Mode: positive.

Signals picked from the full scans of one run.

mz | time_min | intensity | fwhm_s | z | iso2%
241.875 | 11.89 | 1.3e1 | 5 | - | -
336.247 | 11.90 | 5.2e1 | 5 | - | -
434.207 | 11.90 | 2.4e1 | 5 | - | -
507.240 | 11.91 | 3.1e1 | 6 | - | -
130.006 | 11.91 | 1.5e1 | 3 | - | -
415.199 | 11.91 | 3.8e1 | 7 | - | -
366.348 | 11.91 | 2.1e1 | 5 | - | -
158.001 | 11.92 | 2.8e1 | 12 | - | -
115.970 | 11.93 | 2.2e1 | 8 | - | -
489.228 | 11.94 | 6.9e1 | 10 | - | -
455.188 | 11.95 | 5.0e1 | 11 | - | -
415.194 | 11.96 | 4.2e1 | 3 | - | -
507.232 | 11.96 | 2.9e1 | 4 | - | -
528.378 | 11.96 | 1.7e1 | 4 | - | -
145.955 | 11.96 | 1.4e1 | 8 | - | -
434.218 | 11.97 | 3.3e1 | 7 | - | -
184.982 | 11.97 | 2.6e1 | 7 | - | -
113.021 | 11.97 | 1.7e1 | 4 | - | -
130.968 | 11.97 | 1.7e1 | 8 | - | -
486.110 | 11.97 | 1.5e1 | 3 | - | -
489.118 | 11.98 | 2.9e1 | 5 | - | -
401.263 | 12.00 | 6.3e1 | 9 | - | -
380.311 | 12.01 | 4.2e1 | 6 | - | -
440.333 | 12.01 | 3.0e1 | 6 | - | -
115.967 | 12.01 | 2.1e1 | 5 | - | -
357.243 | 12.02 | 6.3e1 | 10 | - | -
143.963 | 12.02 | 3.1e1 | 10 | - | -
445.291 | 12.02 | 4.4e1 | 4 | - | -
396.309 | 12.02 | 2.9e1 | 4 | - | -
327.234 | 12.02 | 1.3e1 | 6 | - | -
139.992 | 12.04 | 4.5e1 | 6 | - | -
186.958 | 12.04 | 2.9e1 | 5 | - | -
358.252 | 12.04 | 1.9e1 | 7 | - | -
410.319 | 12.05 | 1.4e1 | 3 | - | -
243.881 | 12.05 | 1.1e1 | 11 | - | -
140.993 | 12.06 | 2.2e1 | 10 | - | -
415.285 | 12.07 | 2.0e1 | 2 | - | -
111.523 | 12.08 | 3.9e1 | 26 | - | -
141.961 | 12.08 | 2.9e1 | 7 | - | -
128.953 | 12.08 | 2.1e1 | 11 | - | -
